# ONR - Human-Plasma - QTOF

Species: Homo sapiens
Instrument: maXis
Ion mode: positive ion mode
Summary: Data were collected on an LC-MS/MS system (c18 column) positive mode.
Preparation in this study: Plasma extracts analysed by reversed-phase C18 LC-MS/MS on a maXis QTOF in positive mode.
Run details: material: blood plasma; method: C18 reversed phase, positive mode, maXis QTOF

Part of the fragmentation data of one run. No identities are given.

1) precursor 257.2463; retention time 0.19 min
m/e,RA %
84.959,39.18
96.926,5.00
112.922,5.63
130.932,4.26
140.916,70.17
158.927,100.00
170.927,12.65
176.937,24.17
186.922,14.36
194.947,4.75
198.940,9.03
204.933,6.68
214.917,23.93
216.949,9.02
232.926,8.97
234.961,4.96
250.938,4.47

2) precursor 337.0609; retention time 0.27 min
m/e,RA %
132.002,55.71
138.052,14.20
146.017,43.41
160.033,8.94
175.044,20.98
178.008,26.46
182.042,8.07
189.060,6.93
203.076,39.01
204.023,75.10
217.055,8.64
221.050,9.48
221.087,6.91
233.049,20.21
247.064,8.82
261.046,12.36
279.056,70.85
337.061,100.00

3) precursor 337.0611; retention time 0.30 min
m/e,RA %
132.002,43.92
138.051,7.38
146.018,38.33
175.045,14.38
178.008,18.51
189.059,8.54
203.076,35.42
204.023,69.43
217.056,10.36
221.053,9.52
233.049,23.01
235.066,12.08
247.063,8.57
261.041,7.77
279.055,68.85
289.060,7.03
317.059,6.55
337.061,100.00

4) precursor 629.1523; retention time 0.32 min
m/e,RA %
315.079,11.38
337.061,100.00
338.065,10.32

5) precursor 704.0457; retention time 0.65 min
m/e,RA %
582.024,5.47
602.027,16.91
644.012,100.00
645.014,17.16

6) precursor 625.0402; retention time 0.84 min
m/e,RA %
477.989,4.14
540.006,11.73
622.029,100.00
623.032,18.03

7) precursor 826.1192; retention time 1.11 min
m/e,RA %
188.070,35.57
205.095,13.10
622.028,100.00
623.029,16.81

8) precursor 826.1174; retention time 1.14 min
m/e,RA %
188.070,32.45
189.070,4.00
205.097,13.94
622.029,100.00
623.033,15.66

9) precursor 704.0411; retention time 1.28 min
m/e,RA %
602.024,10.93
644.012,100.00
645.016,17.65
685.982,5.90

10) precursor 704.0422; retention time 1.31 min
m/e,RA %
175.031,5.10
602.017,20.98
644.009,100.00
645.012,18.33
646.013,6.22

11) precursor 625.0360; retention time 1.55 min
m/e,RA %
477.989,4.17
540.006,11.61
622.029,100.00
623.032,17.00

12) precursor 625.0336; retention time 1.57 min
m/e,RA %
477.990,4.39
540.006,10.91
622.029,100.00
623.030,17.31

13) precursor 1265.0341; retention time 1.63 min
m/e,RA %
175.033,11.65
644.011,100.00
645.023,14.76
646.031,4.53

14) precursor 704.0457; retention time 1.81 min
m/e,RA %
602.023,5.78
644.011,100.00
645.022,15.97
685.972,4.32

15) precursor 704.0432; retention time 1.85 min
m/e,RA %
582.019,4.35
602.029,8.92
622.025,10.00
644.012,100.00
645.011,9.95
685.972,5.60

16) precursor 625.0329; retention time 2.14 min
m/e,RA %
477.989,4.09
540.005,11.05
622.029,100.00
623.032,16.96

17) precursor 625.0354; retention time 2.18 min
m/e,RA %
477.989,4.27
540.006,11.41
622.029,100.00
623.031,18.03

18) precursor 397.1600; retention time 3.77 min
m/e,RA %
113.021,1.56
115.959,1.73
234.146,1.81
361.184,6.57
362.180,1.47
397.159,100.00

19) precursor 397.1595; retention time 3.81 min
m/e,RA %
113.026,1.25
115.957,1.52
361.186,5.88
362.184,2.17
397.159,100.00

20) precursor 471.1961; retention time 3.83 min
m/e,RA %
108.044,0.99
113.020,0.51
134.059,0.61
156.075,2.32
259.112,0.80
311.079,0.59
353.090,1.58
435.220,9.99
436.223,1.90
471.196,100.00

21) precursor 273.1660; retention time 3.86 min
m/e,RA %
114.064,4.63
271.152,17.52
273.165,100.00

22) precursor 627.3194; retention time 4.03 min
m/e,RA %
289.936,4.94
542.009,10.68
623.027,7.76
624.034,100.00
625.035,21.92
627.318,28.76

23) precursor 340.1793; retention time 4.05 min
m/e,RA %
209.162,74.56
340.180,100.00

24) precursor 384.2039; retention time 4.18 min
m/e,RA %
133.085,6.22
384.203,100.00

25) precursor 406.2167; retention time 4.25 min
m/e,RA %
201.112,6.02
246.180,8.44
406.217,100.00

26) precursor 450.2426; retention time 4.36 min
m/e,RA %
144.076,3.08
189.047,3.12
196.081,3.99
233.073,2.84
447.227,5.43
450.242,100.00

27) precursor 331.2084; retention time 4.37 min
m/e,RA %
210.088,2.22
212.100,3.41
213.103,1.68
215.122,1.69
227.082,4.77
227.117,9.47
228.099,1.83
238.087,3.24
239.081,1.81
240.089,2.99
241.098,3.10
255.112,31.96
256.114,2.26
268.086,2.10
283.108,2.48
301.117,1.51
329.195,6.26
331.208,100.00

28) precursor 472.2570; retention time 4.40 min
m/e,RA %
89.057,2.74
123.080,1.63
133.086,2.55
290.211,2.16
469.251,5.33
469.748,2.43
472.257,100.00

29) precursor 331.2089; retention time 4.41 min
m/e,RA %
91.054,2.25
184.041,2.10
227.118,2.47
241.098,3.27
255.114,5.19
283.109,2.45
329.193,14.47
331.209,100.00

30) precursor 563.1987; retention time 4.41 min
m/e,RA %
93.071,0.92
345.183,1.06
351.123,0.90
389.232,1.01
491.252,2.46
527.222,11.76
528.231,2.50
529.221,2.47
563.199,100.00

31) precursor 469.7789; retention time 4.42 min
m/e,RA %
469.172,67.29
469.246,100.00

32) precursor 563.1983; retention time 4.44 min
m/e,RA %
169.048,2.06
345.074,2.92
389.228,23.65
390.234,3.13
395.141,2.03
527.222,6.93
528.235,1.98
529.228,2.48
563.198,100.00

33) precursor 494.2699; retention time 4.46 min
m/e,RA %
133.084,7.51
332.222,6.22
453.187,7.82
455.179,9.31
491.161,95.26
492.165,29.22
494.271,100.00

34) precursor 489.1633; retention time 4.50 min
m/e,RA %
355.040,2.52
417.206,3.70
453.183,9.83
455.190,2.91
489.162,100.00

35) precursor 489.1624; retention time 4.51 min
m/e,RA %
271.157,2.53
453.182,11.64
454.188,3.50
455.185,3.23
489.163,100.00

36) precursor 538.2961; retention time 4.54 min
m/e,RA %
142.940,1.30
177.110,1.47
451.489,1.78
535.287,3.01
538.296,100.00

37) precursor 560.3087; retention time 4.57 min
m/e,RA %
133.085,2.88
140.063,1.59
144.077,2.94
177.112,1.88
387.212,7.49
389.230,2.16
560.309,100.00

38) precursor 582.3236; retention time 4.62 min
m/e,RA %
558.018,6.02
580.316,6.44
582.321,100.00

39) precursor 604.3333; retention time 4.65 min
m/e,RA %
89.057,4.19
166.089,3.61
299.139,3.76
601.322,2.77
604.334,100.00

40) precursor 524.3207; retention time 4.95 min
m/e,RA %
360.253,37.18
361.257,5.37
521.324,6.92
522.303,5.44
524.325,100.00

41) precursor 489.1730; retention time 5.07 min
m/e,RA %
136.921,85.35
154.931,60.89
172.941,25.81
177.949,18.42
190.952,8.01
195.957,23.34
213.967,9.05
327.160,38.89
328.166,7.60
345.172,25.83
363.183,33.50
407.120,88.96
408.121,13.06
425.132,82.23
426.134,15.42
427.128,8.64
443.140,100.00
444.146,22.34

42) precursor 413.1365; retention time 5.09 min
m/e,RA %
142.938,100.00
144.935,4.50
159.114,4.57
171.115,4.11
174.142,4.46
185.134,4.11
197.132,12.30
213.162,13.45
253.196,17.87
254.197,5.33

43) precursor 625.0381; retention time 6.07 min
m/e,RA %
540.006,11.05
622.029,100.00
623.032,17.54

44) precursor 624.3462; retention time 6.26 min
m/e,RA %
255.210,7.00
477.990,4.87
540.006,11.47
622.029,100.00

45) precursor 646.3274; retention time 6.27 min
m/e,RA %
451.283,12.01
452.280,5.14
469.292,100.00
470.296,26.56
471.299,4.64
511.302,6.84
644.006,5.38
646.327,11.93

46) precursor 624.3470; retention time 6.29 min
m/e,RA %
255.210,4.35
477.989,5.11
540.006,12.56
558.017,4.02
622.029,100.00

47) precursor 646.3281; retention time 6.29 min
m/e,RA %
199.023,4.59
451.280,13.77
469.293,100.00
470.296,33.30
511.306,4.79
644.014,5.92
646.330,12.61

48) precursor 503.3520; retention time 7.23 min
m/e,RA %
319.231,3.99
467.300,12.82
468.304,4.07
485.206,5.00
503.355,100.00

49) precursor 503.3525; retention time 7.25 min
m/e,RA %
467.295,11.58
468.302,4.09
503.356,100.00

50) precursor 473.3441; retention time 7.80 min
m/e,RA %
140.037,23.52
307.158,1.95
433.223,1.84
473.345,100.00

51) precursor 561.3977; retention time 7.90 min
m/e,RA %
527.334,3.10
559.393,12.15
561.397,100.00

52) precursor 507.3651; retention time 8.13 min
m/e,RA %
339.249,100.00
340.251,12.23
505.350,8.15
507.361,19.15

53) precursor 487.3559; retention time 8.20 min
m/e,RA %
95.086,3.11
121.097,1.71
175.147,2.51
177.130,1.55
209.130,1.80
277.217,1.80
291.238,2.01
319.261,3.60
347.257,1.57
403.354,1.48
405.339,1.92
485.321,4.70
487.359,100.00

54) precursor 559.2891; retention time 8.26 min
m/e,RA %
142.939,2.34
197.189,0.92
273.177,1.11
415.279,0.87
439.342,6.52
440.348,2.13
479.333,2.55
556.365,2.58
557.381,8.39
559.288,100.00

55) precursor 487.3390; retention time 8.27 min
m/e,RA %
140.067,13.78
263.046,25.20
319.109,75.59
320.111,16.38
367.248,4.13
375.171,100.00
376.173,22.84
431.237,12.01
451.300,4.45
485.327,6.08

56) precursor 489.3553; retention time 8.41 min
m/e,RA %
67.054,3.42
138.903,6.12
153.127,3.83
171.115,4.01
213.161,3.47
263.045,22.56
264.051,6.76
319.109,24.99
320.111,7.56
329.247,5.31
371.257,3.60
373.220,3.42
375.170,43.26
376.172,10.89
377.175,3.47
431.231,5.49
487.342,21.12
489.353,100.00

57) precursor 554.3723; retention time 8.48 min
m/e,RA %
107.968,3.55
201.111,8.01
311.293,10.03
361.230,3.38
501.390,4.09
519.298,5.65
551.630,15.60
552.335,4.38
552.636,4.50
554.369,100.00

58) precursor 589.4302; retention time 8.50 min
m/e,RA %
519.258,2.09
553.359,2.45
558.020,2.41
559.056,1.97
587.549,10.87
589.428,100.00

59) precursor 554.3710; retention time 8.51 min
m/e,RA %
133.099,5.48
311.293,6.52
441.225,6.92
537.498,5.48
551.635,31.91
552.641,9.40
554.371,100.00

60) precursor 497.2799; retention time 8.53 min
m/e,RA %
441.215,19.74
442.224,15.86
497.283,100.00

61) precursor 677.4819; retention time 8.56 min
m/e,RA %
559.348,4.00
677.481,100.00

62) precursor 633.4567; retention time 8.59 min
m/e,RA %
345.242,3.36
519.260,4.73
579.372,4.06
631.450,5.17
633.458,100.00

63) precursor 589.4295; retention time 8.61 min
m/e,RA %
140.067,2.55
177.128,2.52
325.208,4.37
519.256,2.78
529.273,2.47
531.298,2.47
533.315,2.92
555.365,2.41
558.021,3.46
575.514,6.01
587.384,2.58
587.556,16.42
589.429,100.00

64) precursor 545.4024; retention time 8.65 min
m/e,RA %
80.947,4.51
311.297,4.46
343.222,4.07
509.317,4.12
511.276,3.83
511.340,11.64
513.352,5.53
543.399,14.50
545.404,100.00

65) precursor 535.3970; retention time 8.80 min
m/e,RA %
95.084,4.05
205.159,4.42
219.136,4.29
271.201,4.25
279.229,7.07
283.187,15.82
337.230,4.25
339.251,100.00
340.253,23.10
533.383,16.31
535.398,21.79

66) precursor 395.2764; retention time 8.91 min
m/e,RA %
140.994,6.88
158.992,8.09
170.994,8.86
172.989,7.75
173.009,15.50
175.003,11.89
177.006,6.79
181.051,6.79
184.983,14.39
185.010,9.44
187.002,6.50
189.002,9.39
191.003,10.25
198.999,7.60
201.145,9.97
229.179,9.05
313.166,16.03
395.276,100.00

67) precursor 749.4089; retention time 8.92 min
m/e,RA %
89.061,1.43
268.142,1.84
269.146,1.79
270.150,2.09
301.213,1.56
395.274,3.65
491.311,13.62
492.316,7.17
493.327,13.35
494.330,2.52
497.327,1.45
497.363,1.60
513.286,1.64
746.533,1.52
747.473,1.94
749.409,100.00

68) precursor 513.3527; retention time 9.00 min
m/e,RA %
95.085,7.24
231.096,17.37
254.822,7.24
279.231,8.96
283.262,11.77
371.220,17.55
479.317,6.88
495.345,8.87
511.341,8.06
513.354,100.00

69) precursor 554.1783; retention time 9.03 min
m/e,RA %
73.047,14.64
223.063,71.92
224.064,10.44
225.040,22.31
266.998,18.30
281.053,19.25
285.010,37.13
299.060,35.69
300.066,11.16
301.057,9.54
355.069,100.00
356.072,26.27
357.067,18.65
513.287,9.18
515.305,14.10
550.628,18.42
551.631,50.93
552.634,27.78

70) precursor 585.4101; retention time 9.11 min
m/e,RA %
361.232,100.00
362.235,23.41
583.395,8.06
585.410,17.27

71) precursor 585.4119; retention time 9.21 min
m/e,RA %
287.162,24.65
305.169,16.58
361.234,100.00
362.237,28.32
567.398,12.67
583.555,4.91
585.411,22.34

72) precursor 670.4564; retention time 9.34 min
m/e,RA %
196.864,3.21
283.266,3.78
311.295,26.05
312.298,14.53
493.326,12.34
575.295,3.25
637.444,5.31
667.635,6.05
670.456,100.00

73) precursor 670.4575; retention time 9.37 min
m/e,RA %
311.292,24.27
312.299,11.30
313.301,2.76
506.340,2.44
667.650,6.30
670.457,100.00

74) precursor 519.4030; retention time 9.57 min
m/e,RA %
219.139,5.32
237.143,6.57
239.161,100.00
240.164,17.44
303.230,13.65
503.408,5.08
517.382,13.54
519.403,20.86
